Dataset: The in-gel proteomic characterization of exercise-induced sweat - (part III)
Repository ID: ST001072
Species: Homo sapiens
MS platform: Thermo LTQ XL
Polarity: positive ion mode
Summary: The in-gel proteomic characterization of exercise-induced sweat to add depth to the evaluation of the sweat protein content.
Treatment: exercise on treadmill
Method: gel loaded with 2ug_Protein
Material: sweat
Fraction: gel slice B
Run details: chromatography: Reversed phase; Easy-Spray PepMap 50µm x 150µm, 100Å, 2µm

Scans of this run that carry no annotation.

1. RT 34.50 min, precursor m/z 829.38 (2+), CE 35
abundant, > 20 %: [820.44 1013.63 811.70 866.40 737.45 1126.67 628.06 496.42 1330.64 810.82]
less abundant, 5–20 %: [1145.71 1144.90 609.48 775.38 812.54 821.16 1255.65 611.59 807.80 514.37 310.15 818.04 801.59 1039.40 904.48 756.67 764.99 1162.58]

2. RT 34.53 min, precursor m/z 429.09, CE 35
abundant, > 20 %: [341.05]
less abundant, 5–20 %: [358.68 411.14 318.84 410.30]
low abundance, ≤ 5 %: [357.81 412.24 394.33 392.97 208.97]

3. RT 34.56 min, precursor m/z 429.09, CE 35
abundant, > 20 %: [341.02]
less abundant, 5–20 %: [358.57 411.10]
low abundance, ≤ 5 %: [319.11 410.22 412.27 357.43 394.12 384.65 401.26]

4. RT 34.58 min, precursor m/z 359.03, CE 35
abundant, > 20 %: [341.08 340.44]
less abundant, 5–20 %: [269.99 269.01 342.16 326.92 270.90 268.06 343.13]
low abundance, ≤ 5 %: [317.90 312.97 323.18 288.07 302.50 175.17 311.32 359.11 298.88 259.62 322.35 225.12 285.27 331.07 279.12 286.29 154.29 313.93 288.97]

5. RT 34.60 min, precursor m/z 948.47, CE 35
abundant, > 20 %: [712.26 670.09 801.42 930.72 599.32 929.81 730.43 783.32 939.09 467.78 468.44 539.29]
less abundant, 5–20 %: [598.68 746.47 920.57 917.50 617.40 800.64 667.96 915.91 688.33 683.99 926.42 899.24 352.97 931.65 686.26 875.78]

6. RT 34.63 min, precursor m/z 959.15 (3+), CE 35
abundant, > 20 %: [1336.96 941.48 1280.41 1271.73 929.84 940.49 1131.63 1317.82 614.39]
less abundant, 5–20 %: [1132.37 932.04 1230.30 1319.74 1337.88 1327.68 1318.84 994.74 1066.86 317.21 1122.95 939.06 699.73 1041.47 1365.02 1216.26 947.92 464.45 610.43]

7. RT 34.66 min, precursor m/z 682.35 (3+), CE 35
abundant, > 20 %: [556.15 468.47 935.52 776.03 893.29 1110.65 658.33 950.46 637.82 857.64 638.47 495.41 670.95]
less abundant, 5–20 %: [581.55 664.11 665.00 1111.58 936.68 432.78 771.48 694.71 864.55 951.29 673.11 858.36 433.40 591.35 701.56]

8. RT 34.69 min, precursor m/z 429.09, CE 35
abundant, > 20 %: [341.06]
less abundant, 5–20 %: [358.56 411.20 410.47]
low abundance, ≤ 5 %: [319.04 412.18 357.64 208.90 383.06 385.04 428.69 369.79]

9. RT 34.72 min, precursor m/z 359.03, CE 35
abundant, > 20 %: [341.02 269.98]
less abundant, 5–20 %: [340.24 268.99 270.96 327.09 342.11 358.80 323.15 175.06 268.18 331.17]
low abundance, ≤ 5 %: [313.31 287.98 311.16 315.11 244.28 245.06 330.41 287.07 317.87 344.72 225.06 147.18 322.24 328.12 312.60 350.57]

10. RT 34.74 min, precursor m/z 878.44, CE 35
abundant, > 20 %: [860.55 861.54 765.55 850.56]
less abundant, 5–20 %: [859.49 843.54 833.52 842.69 779.44 664.31 761.71 749.44 832.52 764.88 849.94 551.38 748.44 480.34 536.40 746.34 762.77 651.41 650.54]
low abundance, ≤ 5 %: [774.51 666.23 868.57 692.49 763.66]

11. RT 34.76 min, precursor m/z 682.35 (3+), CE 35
abundant, > 20 %: [555.98 935.53 468.22 637.99 776.02 950.50 664.46 893.09 432.96 864.54 672.62 1110.68 581.43 663.55 652.80 658.44 694.34]
less abundant, 5–20 %: [623.91 857.45 771.42 644.30 554.31 670.18 882.24 495.29 884.54 776.70 836.28]

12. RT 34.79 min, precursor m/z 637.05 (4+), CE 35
abundant, > 20 %: [695.69 652.69 623.97 619.40 628.49 618.68 757.08 689.40]
less abundant, 5–20 %: [719.27 444.19 569.96 373.36 601.24 600.45 713.24 568.30 573.09 757.81 556.19 683.52 620.44 564.25 690.08 615.45 563.54 577.78 824.79 589.53]

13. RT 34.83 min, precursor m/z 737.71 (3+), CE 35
abundant, > 20 %: [1033.40 711.10 1024.74 997.82 663.47 403.24 726.63 905.58 904.93 766.61 896.39 791.44 848.68 878.48 962.34 516.40 560.88 775.20 991.61 840.14 1120.66 989.00 702.26 1074.41 897.12 546.73 725.99 1091.61]

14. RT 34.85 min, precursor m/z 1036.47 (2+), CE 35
abundant, > 20 %: [1250.78 1351.71]
less abundant, 5–20 %: [822.49 953.46 1018.29 1019.03 1656.52 1466.71 1595.78 1005.15 821.83 1926.05 804.46 787.45 1448.59 963.64]
low abundance, ≤ 5 %: [1119.45 864.25 1709.67 786.61 1826.65 1339.64 1727.40 1638.86 962.97 995.33 1012.32 586.45]

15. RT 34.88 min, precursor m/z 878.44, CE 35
abundant, > 20 %: [861.58 860.53 850.42 765.60]
less abundant, 5–20 %: [761.44 843.50 859.42 833.65 779.43 664.40 842.39 551.37 746.02 832.69 666.38 762.61 764.84 692.45 763.45 749.45 650.42 747.27 814.16 792.17 741.44 591.46]
low abundance, ≤ 5 %: [651.42 480.25]

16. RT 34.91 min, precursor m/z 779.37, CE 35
abundant, > 20 %: [761.42 762.39 760.51 664.29 751.37 551.32 666.49]
less abundant, 5–20 %: [480.13 744.50 743.59 734.59 757.72 733.76 763.70 647.33 276.16 646.44 742.89 767.10 437.36 568.29 770.44 648.48 750.26 716.45 634.44 766.43 534.42]

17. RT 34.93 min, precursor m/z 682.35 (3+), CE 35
abundant, > 20 %: [555.97 468.46 637.88 935.47 950.49 776.67 1110.67 775.85 664.14 893.02 432.99 495.33 638.50 658.47 665.16 771.68 936.55 857.94]
less abundant, 5–20 %: [671.43 673.05 581.34 454.36 951.29 906.31 875.89 652.06 893.65 667.60]

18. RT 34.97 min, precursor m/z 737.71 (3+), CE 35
abundant, > 20 %: [1033.51 905.15 711.12 726.42 997.83 663.44 766.58 896.43 403.26 1024.48 962.28 791.54 878.54 560.93 1091.54 848.63 840.14 1025.14 991.46 1120.57 989.15 546.58 516.34 775.41 1032.79 897.17 720.41 774.75]

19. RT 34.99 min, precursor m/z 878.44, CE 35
abundant, > 20 %: [860.50 861.50 850.62 765.57 859.56]
less abundant, 5–20 %: [764.94 579.39 843.45 664.33 761.42 833.60 551.36 779.49 849.99 763.53 650.52 832.85 749.51 692.35 792.38 842.33 834.57 869.05 666.49 536.54 732.85]
low abundance, ≤ 5 %: [762.37 858.21]

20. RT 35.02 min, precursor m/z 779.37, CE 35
abundant, > 20 %: [761.43 762.49 760.41 664.37 666.36 751.45 551.35 744.46 734.55 480.34]
less abundant, 5–20 %: [743.51 742.67 717.60 647.50 646.49 701.00 534.30 634.49 437.22 767.19 750.35 765.14 665.36 716.47 732.74 733.67 649.45 770.32]

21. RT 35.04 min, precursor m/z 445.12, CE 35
abundant, > 20 %: [428.95 427.06]
less abundant, 5–20 %: [340.95]
low abundance, ≤ 5 %: [426.22 425.16 409.13 436.63 444.98 357.30 311.20 358.56 200.24 330.86 399.34 416.46 297.05 410.33 382.20 417.32 385.87 437.59 343.60 389.34 373.18 415.55 412.35]

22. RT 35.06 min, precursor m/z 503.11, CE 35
abundant, > 20 %: [281.12 415.04]
less abundant, 5–20 %: [485.01 341.02 484.06 482.92 221.17 456.95]
low abundance, ≤ 5 %: [298.94 265.00 486.06 475.15 298.09 459.14 443.91 464.68 457.80 502.74 443.03 370.83 467.00 471.09 416.27 358.73 466.20 388.96 468.24 491.76]

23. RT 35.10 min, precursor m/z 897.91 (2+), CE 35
abundant, > 20 %: [777.46 690.43 1000.40 880.20]
less abundant, 5–20 %: [447.31 1018.46 1330.50 1003.66 1087.45 633.39 1348.54 774.34 869.35 872.56 1105.64 759.46 778.45 887.52]
low abundance, ≤ 5 %: [982.44 1144.37 873.58 884.13 1567.70 871.47 1069.73 824.54 870.75 1162.60]

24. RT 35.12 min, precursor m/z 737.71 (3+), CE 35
abundant, > 20 %: [905.16 1033.55 726.43 403.26 997.79 710.82 663.45 896.36 848.77 1032.95 878.51 775.00 791.51 766.68 1024.85 560.76 962.05 1091.58 991.57 1120.59 897.16 516.42 711.53 646.47 1034.53 702.52 988.89 664.47]

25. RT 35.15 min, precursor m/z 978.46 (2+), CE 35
abundant, > 20 %: [913.54 1328.55 914.68 960.39 1165.65 887.50 1002.52]
less abundant, 5–20 %: [959.57 937.39 864.84 954.28 633.56 1484.61 1542.60 956.24 628.28 862.51 1069.51 472.23 718.47 798.89 813.57 1809.91 1240.55 643.36 1188.65 1051.43 773.32]

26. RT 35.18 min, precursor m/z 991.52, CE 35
abundant, > 20 %: [973.72 878.64 974.68 963.59 972.91 877.99]
less abundant, 5–20 %: [860.51 892.22 969.46 946.28 805.53 933.55 861.52 777.52 940.04 959.96 647.47 466.57 761.57 649.49 920.80 956.66 888.37 579.55 947.22 937.44 744.95 664.47]

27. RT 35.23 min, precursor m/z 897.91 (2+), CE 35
abundant, > 20 %: [777.47 1000.45 690.42 880.17]
less abundant, 5–20 %: [447.38 1018.50 1330.55 633.36 1003.64 1087.39 1348.62 774.32 1105.47 982.42 872.62 887.41 884.03 759.39 869.65 1069.50]
low abundance, ≤ 5 %: [778.55 1144.48 990.42 870.96 871.79 760.56 775.37 873.61]

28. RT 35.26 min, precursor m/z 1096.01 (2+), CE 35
abundant, > 20 %: [1064.03 1026.61 911.52 1444.77 1226.73 965.90 1373.77 1077.90 1077.19 1078.58 1559.80 1280.27 1165.55 1987.92 1055.04 650.58 1916.75 1622.58 1630.74 551.42 929.79 1197.42 1803.59 1640.94 811.88 854.51]
less abundant, 5–20 %: [1031.73 1075.65]

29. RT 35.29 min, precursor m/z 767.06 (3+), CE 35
abundant, > 20 %: [1077.42 755.40 749.24 745.05 1068.24 977.57 750.09 653.18 748.29]
less abundant, 5–20 %: [605.22 654.21 1059.36 713.39 734.73 712.61 1069.06 583.32 896.40 991.54 737.49 719.52 758.72 978.69 751.93 639.49 739.00 756.11 710.78]

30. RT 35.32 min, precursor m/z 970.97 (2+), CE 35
abundant, > 20 %: [905.02 1120.56 896.30 848.36 878.46 1063.43 953.95 950.37 840.08 991.58 1548.90 1420.63]
less abundant, 5–20 %: [839.41 890.96 774.98 1291.57 821.52 779.47 887.59 664.46 1695.84 689.38 882.35 1177.66 1162.51 1046.55 825.79 1277.59]

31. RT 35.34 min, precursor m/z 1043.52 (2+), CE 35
abundant, > 20 %: [1193.54 893.51 1025.61 1250.76 1175.57 875.50 1251.71 992.56 1158.48 836.30 1094.57 1468.01 1026.68]
less abundant, 5–20 %: [953.31 962.03 1466.80 1176.54 955.67 989.17 802.56 953.96 1079.26 970.33 994.28 950.41 886.07 1564.61 1742.60]

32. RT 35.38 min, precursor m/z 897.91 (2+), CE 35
abundant, > 20 %: [777.44 690.40 1000.42 778.47 447.28 880.60]
less abundant, 5–20 %: [1018.42 633.48 1001.47 1330.60 879.93 1003.56 1087.47 1348.52 691.47 774.32 887.30 1105.37 1331.65 872.39 890.50 869.17 759.52 1019.48 1144.48 871.57]
low abundance, ≤ 5 %: [1069.45 873.42]

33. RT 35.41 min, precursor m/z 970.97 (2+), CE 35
abundant, > 20 %: [904.94 878.57 1120.58 848.48 953.70 896.60 839.99 895.96 991.66 1063.41 950.47 1548.90 821.28 1291.53 1420.64 887.51]
less abundant, 5–20 %: [890.94 839.38 882.51 1695.87 1046.55 664.43 779.66 1162.64 800.27 774.88 952.33 830.94]

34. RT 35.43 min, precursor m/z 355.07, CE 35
abundant, > 20 %: [267.10]
less abundant, 5–20 %: [284.89 337.04]
low abundance, ≤ 5 %: [339.09 269.15 336.34]

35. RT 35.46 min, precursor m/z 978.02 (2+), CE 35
abundant, > 20 %: [921.82]
less abundant, 5–20 %: [1744.99 960.72 1745.93 913.03 750.47 587.36 873.24 961.65 1106.61 913.68 1548.87 960.04 1333.69]
low abundance, ≤ 5 %: [863.84 864.58 474.36 865.21 1434.81 849.53 956.02 1549.82 1219.61 1727.98 1188.71 947.25 1205.60 943.56]

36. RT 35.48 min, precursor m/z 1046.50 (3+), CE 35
abundant, > 20 %: [1262.35 1318.74 1028.42 854.52 1463.58 1434.10 1161.75 1254.07 1005.86]
less abundant, 5–20 %: [1384.64 1205.28 1029.59 976.00 924.90 797.99 1310.38 1009.50 762.64 971.06 1526.52 879.80 895.62 1099.62 1195.80 933.00 1253.03 1328.29 964.80]

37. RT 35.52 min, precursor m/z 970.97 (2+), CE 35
abundant, > 20 %: [848.70 896.29 904.93 878.48 1120.56 905.56 839.76 1063.50 950.36 991.67 897.02 954.25 1121.58 891.12 821.45 840.67 1548.70 879.56 953.34 1291.75 831.16]
less abundant, 5–20 %: [887.82 774.91 1420.74 779.44 933.45 882.57 1064.55]

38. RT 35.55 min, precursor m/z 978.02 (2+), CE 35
abundant, > 20 %: [921.71 1744.94]
less abundant, 5–20 %: [961.39 960.52 750.49 913.34 873.09 912.66 1106.65 587.40 1333.85 959.53 1548.94 1219.81 1434.71 1746.05]
low abundance, ≤ 5 %: [474.40 863.72 1481.80 1609.75 1368.96 1188.80 1728.12 346.25 955.63 873.80 1205.62 904.48]

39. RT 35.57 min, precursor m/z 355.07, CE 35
abundant, > 20 %: [266.99]
less abundant, 5–20 %: [285.00]
low abundance, ≤ 5 %: [337.07 339.16 284.33 269.12 336.35]

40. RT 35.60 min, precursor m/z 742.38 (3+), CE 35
abundant, > 20 %: [711.22 677.48 417.27 766.74 1033.73 730.97 530.35 896.55 561.08 805.46 905.18 997.79 848.60 878.58 724.22 840.05 1120.66 775.19 1032.93 991.46 934.53 725.44 646.42 1105.56 589.43 1088.59 731.66]
less abundant, 5–20 %: [1121.66]

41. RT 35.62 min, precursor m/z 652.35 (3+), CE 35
abundant, > 20 %: [603.40 741.49 684.84 587.30 750.52 1205.68 1092.58 474.37 346.24 685.53 634.19 733.27 546.91 616.71]
less abundant, 5–20 %: [834.62 570.33 537.73 849.61 457.29 635.11 643.37 640.35 507.45 805.69 833.96 721.50 604.23 1206.69]

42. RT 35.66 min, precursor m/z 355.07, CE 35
abundant, > 20 %: [267.02]
less abundant, 5–20 %: [284.94]
low abundance, ≤ 5 %: [337.08 339.05 336.42 284.32 269.09 338.36]

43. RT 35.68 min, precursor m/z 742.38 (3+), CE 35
abundant, > 20 %: [710.76 730.94 677.48 878.54 417.20 1033.04 805.58 766.37 991.58 896.53 839.89 530.58 905.05 724.58 1120.57 848.66 1024.36 934.66 997.62 1105.78 711.53 646.30 774.99 674.44 701.69 617.85 702.41 560.73]

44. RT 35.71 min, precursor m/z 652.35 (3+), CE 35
abundant, > 20 %: [587.48 684.77 603.28 507.12 634.29 643.09 633.56 741.43 1205.70 750.52 346.17 474.46 1092.65 733.12 640.10 616.56 606.16 696.98 595.04 833.95 753.54 635.25 873.07 608.56 620.47]
less abundant, 5–20 %: [796.32 722.00 805.08]

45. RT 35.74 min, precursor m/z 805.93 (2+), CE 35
abundant, > 20 %: [788.43 1198.69 1038.64 787.45 1254.50 789.44 1236.61 357.26 682.13]
less abundant, 5–20 %: [599.91 951.60 1123.33 911.77 720.73 795.79 470.51 770.41 557.38 774.55 952.61 782.17 1141.62 756.67 790.36 674.37 675.46 779.59 641.49]

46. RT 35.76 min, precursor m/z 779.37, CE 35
abundant, > 20 %: [761.48 762.38 760.51 551.32 751.53 664.40 666.51 744.51 743.73]
less abundant, 5–20 %: [480.24 647.32 769.32 734.30 534.21 767.31 757.19 733.02 634.62 735.18 648.36 725.75 741.27 707.33 758.10 665.82 437.21 649.74 718.50]

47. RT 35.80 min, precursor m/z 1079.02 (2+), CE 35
abundant, > 20 %: [1193.50 964.63]
less abundant, 5–20 %: [1175.51 964.01 1176.58 1680.77 1061.76 1041.70 1264.71 1880.91 946.44 947.61 1061.07 998.13]
low abundance, ≤ 5 %: [1194.33 932.06 1063.72 1453.55 893.30 1662.65 989.13 1335.76 1052.43 1007.52 1094.51 990.16 1663.99 1406.36]

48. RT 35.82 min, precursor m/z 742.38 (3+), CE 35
abundant, > 20 %: [711.20 677.45 805.58 766.68 417.28 878.56 731.37 1033.16 530.39 848.64 896.64 991.52 904.96 724.80 1120.66 934.59 839.88 1024.49 997.90 730.62 1105.68 560.94 1033.79 646.68 840.62 775.47 1088.55]
less abundant, 5–20 %: [806.66]

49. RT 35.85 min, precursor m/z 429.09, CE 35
abundant, > 20 %: [341.02]
less abundant, 5–20 %: [410.86 358.78]
low abundance, ≤ 5 %: [318.89 357.93 412.19 392.91 383.10 208.88]

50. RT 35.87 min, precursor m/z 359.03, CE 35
abundant, > 20 %: [341.09 340.48]
less abundant, 5–20 %: [269.06 270.05 271.02 327.04 315.05 322.89]
low abundance, ≤ 5 %: [359.06 175.02 342.87 286.94 288.13 342.13 268.08 315.89 245.02 314.21 317.97 324.07 236.97 331.07 311.32 244.32 313.21 243.11 330.22 301.15]

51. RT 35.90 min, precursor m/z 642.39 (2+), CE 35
abundant, > 20 %: [771.53 624.41 502.35 700.57 842.63 623.70 632.76 601.55 584.26 782.49 453.02 618.09 625.29 1109.37 542.36 934.65 924.65 533.54 566.30 608.62 683.29 512.61 897.49 606.12 955.80 783.59 723.48]
less abundant, 5–20 %: [665.16]
